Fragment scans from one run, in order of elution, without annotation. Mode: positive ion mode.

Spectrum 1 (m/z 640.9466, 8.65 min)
1. 115.1120; 3%
2. 173.1527; 9%
3. 174.1586; 2%
4. 311.2193; 4%
5. 369.2592; 3%
6. 371.2392; 3%
7. 429.2800; 4%
8. 505.3295; 2%
9. 563.3815; 2%
10. 640.9472; 100%

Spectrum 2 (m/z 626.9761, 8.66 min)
1. 101.0983; 13%
2. 115.1099; 36%
3. 117.0906; 48%
4. 173.1518; 100%
5. 175.1324; 16%
6. 233.1722; 35%
7. 369.2648; 19%
8. 371.2430; 18%
9. 429.2878; 30%
10. 543.3823; 15%

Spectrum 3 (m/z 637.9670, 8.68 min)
1. 115.1113; 33%
2. 117.0904; 28%
3. 173.1542; 100%
4. 231.1952; 31%
5. 233.1755; 12%
6. 289.2363; 14%
7. 369.2604; 22%
8. 371.2437; 14%
9. 427.3032; 25%
10. 429.2802; 20%

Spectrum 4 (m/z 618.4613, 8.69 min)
1. 163.1200; 40%
2. 393.9654; 38%
3. 411.3588; 40%
4. 455.9864; 39%
5. 475.9803; 40%
6. 477.9890; 100%
7. 540.0148; 100%
8. 559.5170; 65%
9. 616.4633; 56%
10. 616.5789; 46%

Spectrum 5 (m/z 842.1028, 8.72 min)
1. 117.0900; 52%
2. 175.1324; 61%
3. 233.1719; 100%
4. 291.2112; 36%
5. 389.2522; 39%
6. 447.2932; 45%
7. 448.3020; 25%
8. 505.3368; 31%
9. 679.4609; 26%
10. 737.5004; 22%

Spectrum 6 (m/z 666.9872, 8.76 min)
1. 87.0417; 48%
2. 115.1129; 68%
3. 117.0920; 46%
4. 173.1533; 98%
5. 231.1942; 64%
6. 233.0728; 40%
7. 233.1748; 53%
8. 311.2922; 100%
9. 369.2569; 44%
10. 664.4826; 39%

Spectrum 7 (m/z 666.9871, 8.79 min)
1. 115.1118; 53%
2. 117.0903; 36%
3. 173.1529; 100%
4. 175.1322; 20%
5. 231.1950; 44%
6. 233.1747; 26%
7. 289.2379; 18%
8. 369.2612; 19%
9. 387.2679; 35%
10. 429.2810; 25%

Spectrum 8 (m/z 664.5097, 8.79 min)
1. 115.1115; 38%
2. 117.0907; 46%
3. 173.1530; 100%
4. 231.1951; 24%
5. 233.1750; 12%
6. 369.2590; 14%
7. 371.2471; 17%
8. 427.3012; 14%
9. 429.2863; 12%
10. 485.3438; 18%

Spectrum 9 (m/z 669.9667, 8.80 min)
1. 115.1113; 7%
2. 117.0913; 3%
3. 173.1519; 12%
4. 231.1950; 3%
5. 313.1963; 3%
6. 371.2418; 3%
7. 411.3622; 4%
8. 429.2831; 3%
9. 487.3254; 2%
10. 669.9663; 100%

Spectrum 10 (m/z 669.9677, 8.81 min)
1. 115.1122; 3%
2. 117.0903; 3%
3. 173.1530; 9%
4. 231.1944; 2%
5. 311.2195; 3%
6. 369.2613; 3%
7. 371.2402; 3%
8. 429.2832; 3%
9. 447.2926; 2%
10. 669.9666; 100%

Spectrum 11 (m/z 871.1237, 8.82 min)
1. 117.0915; 100%
2. 175.1318; 63%
3. 176.1330; 22%
4. 233.1741; 66%
5. 291.2157; 33%
6. 313.1967; 20%
7. 331.2042; 22%
8. 505.3503; 20%
9. 677.4440; 24%
10. 679.4642; 24%

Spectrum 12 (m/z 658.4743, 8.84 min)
1. 115.1104; 26%
2. 117.0896; 34%
3. 173.1523; 100%
4. 174.1587; 20%
5. 175.1320; 20%
6. 369.2599; 22%
7. 371.2381; 21%
8. 429.2809; 21%
9. 445.3098; 17%
10. 503.3468; 17%

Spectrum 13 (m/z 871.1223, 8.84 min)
1. 115.0745; 13%
2. 117.0906; 100%
3. 175.1319; 56%
4. 233.1738; 39%
5. 234.1788; 11%
6. 291.2156; 20%
7. 313.2003; 15%
8. 349.2576; 12%
9. 447.2907; 15%
10. 621.4171; 13%

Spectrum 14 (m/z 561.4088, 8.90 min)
1. 81.0688; 5%
2. 213.9804; 8%
3. 249.1116; 4%
4. 269.2478; 5%
5. 445.3683; 5%
6. 457.3025; 4%
7. 559.3165; 4%
8. 559.3828; 9%
9. 559.5147; 46%
10. 561.4111; 100%

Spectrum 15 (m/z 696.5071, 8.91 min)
1. 115.1148; 71%
2. 167.1041; 56%
3. 173.1552; 100%
4. 175.1334; 63%
5. 231.1931; 79%
6. 255.1587; 57%
7. 283.1140; 72%
8. 339.1416; 58%
9. 389.2647; 53%
10. 487.3333; 56%

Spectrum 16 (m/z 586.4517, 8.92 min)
1. 95.0821; 16%
2. 97.1059; 12%
3. 117.0879; 12%
4. 211.1407; 9%
5. 213.1101; 15%
6. 255.1291; 12%
7. 399.2192; 9%
8. 411.3608; 100%
9. 412.3647; 56%
10. 413.3666; 18%

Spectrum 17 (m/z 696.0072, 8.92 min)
1. 117.0901; 27%
2. 173.1525; 100%
3. 174.1578; 29%
4. 233.1742; 19%
5. 291.2165; 19%
6. 371.2413; 33%
7. 427.3004; 25%
8. 487.3318; 19%
9. 544.3851; 18%
10. 625.3528; 18%

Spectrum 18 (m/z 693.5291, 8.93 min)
1. 115.1114; 38%
2. 117.0912; 60%
3. 173.1528; 100%
4. 175.1327; 21%
5. 231.1946; 43%
6. 233.1733; 30%
7. 291.2155; 17%
8. 485.3447; 20%
9. 619.4335; 14%
10. 691.4669; 19%

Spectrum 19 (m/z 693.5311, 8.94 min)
1. 115.1125; 30%
2. 117.0913; 42%
3. 173.1530; 100%
4. 174.1568; 22%
5. 175.1336; 20%
6. 231.1958; 30%
7. 233.1731; 28%
8. 429.2794; 12%
9. 543.3865; 10%
10. 601.4294; 11%

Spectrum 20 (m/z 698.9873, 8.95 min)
1. 115.1101; 3%
2. 117.0897; 5%
3. 173.1530; 14%
4. 369.2599; 4%
5. 371.2368; 3%
6. 429.2840; 3%
7. 445.3117; 3%
8. 485.3442; 3%
9. 487.3274; 3%
10. 698.9873; 100%

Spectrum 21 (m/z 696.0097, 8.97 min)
1. 115.1115; 40%
2. 117.0916; 27%
3. 173.1536; 100%
4. 174.1561; 16%
5. 175.1331; 16%
6. 231.1953; 33%
7. 233.1747; 17%
8. 289.2376; 15%
9. 371.2397; 16%
10. 429.2824; 19%

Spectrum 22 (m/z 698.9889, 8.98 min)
1. 115.1108; 5%
2. 117.0902; 2%
3. 173.1529; 10%
4. 231.1955; 4%
5. 289.2381; 3%
6. 369.2581; 3%
7. 371.2389; 3%
8. 429.2818; 5%
9. 445.3142; 2%
10. 698.9884; 100%

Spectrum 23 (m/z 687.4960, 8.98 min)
1. 115.0747; 19%
2. 115.1101; 40%
3. 117.0904; 28%
4. 173.1530; 100%
5. 175.1312; 31%
6. 233.1745; 20%
7. 371.2388; 19%
8. 427.3021; 21%
9. 601.4351; 19%
10. 685.4346; 38%

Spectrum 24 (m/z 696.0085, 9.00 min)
1. 115.1112; 38%
2. 117.0911; 32%
3. 173.1532; 100%
4. 174.1554; 11%
5. 175.1331; 13%
6. 231.1936; 26%
7. 233.1758; 14%
8. 311.2200; 11%
9. 371.2391; 18%
10. 429.2826; 15%

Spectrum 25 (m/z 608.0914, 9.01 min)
1. 117.0900; 46%
2. 175.1334; 100%
3. 197.0793; 65%
4. 233.1732; 61%
5. 283.2635; 50%
6. 313.1962; 40%
7. 487.3287; 47%
8. 561.3535; 46%
9. 605.4427; 48%
10. 606.4525; 48%

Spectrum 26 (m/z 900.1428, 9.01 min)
1. 99.0810; 29%
2. 117.0896; 89%
3. 175.1329; 100%
4. 233.1766; 57%
5. 291.2139; 21%
6. 313.1945; 32%
7. 331.2106; 22%
8. 389.2457; 30%
9. 447.2943; 30%
10. 698.9944; 21%

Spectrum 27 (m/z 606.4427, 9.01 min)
1. 115.0733; 52%
2. 117.0906; 46%
3. 175.1284; 42%
4. 313.1973; 47%
5. 331.2101; 63%
6. 389.2454; 100%
7. 603.4105; 49%
8. 603.4609; 66%
9. 603.5399; 41%
10. 604.4542; 43%

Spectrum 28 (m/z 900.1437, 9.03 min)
1. 115.0752; 39%
2. 117.0911; 100%
3. 175.1322; 71%
4. 233.1748; 86%
5. 291.2184; 51%
6. 313.1978; 54%
7. 389.2459; 37%
8. 737.4907; 30%
9. 795.5456; 30%
10. 897.6744; 29%

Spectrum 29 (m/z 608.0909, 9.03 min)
1. 117.0901; 87%
2. 119.0876; 58%
3. 175.1303; 58%
4. 197.0767; 58%
5. 233.1729; 100%
6. 389.2529; 64%
7. 563.3741; 70%
8. 605.4380; 86%
9. 606.4444; 93%
10. 606.4822; 59%

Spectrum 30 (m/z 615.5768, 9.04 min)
1. 87.0456; 9%
2. 145.1315; 10%
3. 163.1535; 9%
4. 197.0795; 13%
5. 197.1214; 10%
6. 267.1327; 9%
7. 313.1688; 11%
8. 317.1769; 9%
9. 359.2158; 10%
10. 615.5784; 100%

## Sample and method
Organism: Homo sapiens
MS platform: maXis
Preparation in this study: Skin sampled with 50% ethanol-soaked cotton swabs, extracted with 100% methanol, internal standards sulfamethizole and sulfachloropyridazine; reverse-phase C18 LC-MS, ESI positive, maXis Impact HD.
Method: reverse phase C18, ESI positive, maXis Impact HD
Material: face skin swab
Side: Left
Time: clinic visit
Extract: methanol 100%
Clinical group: transplant recipients, chronic illness
Treatment: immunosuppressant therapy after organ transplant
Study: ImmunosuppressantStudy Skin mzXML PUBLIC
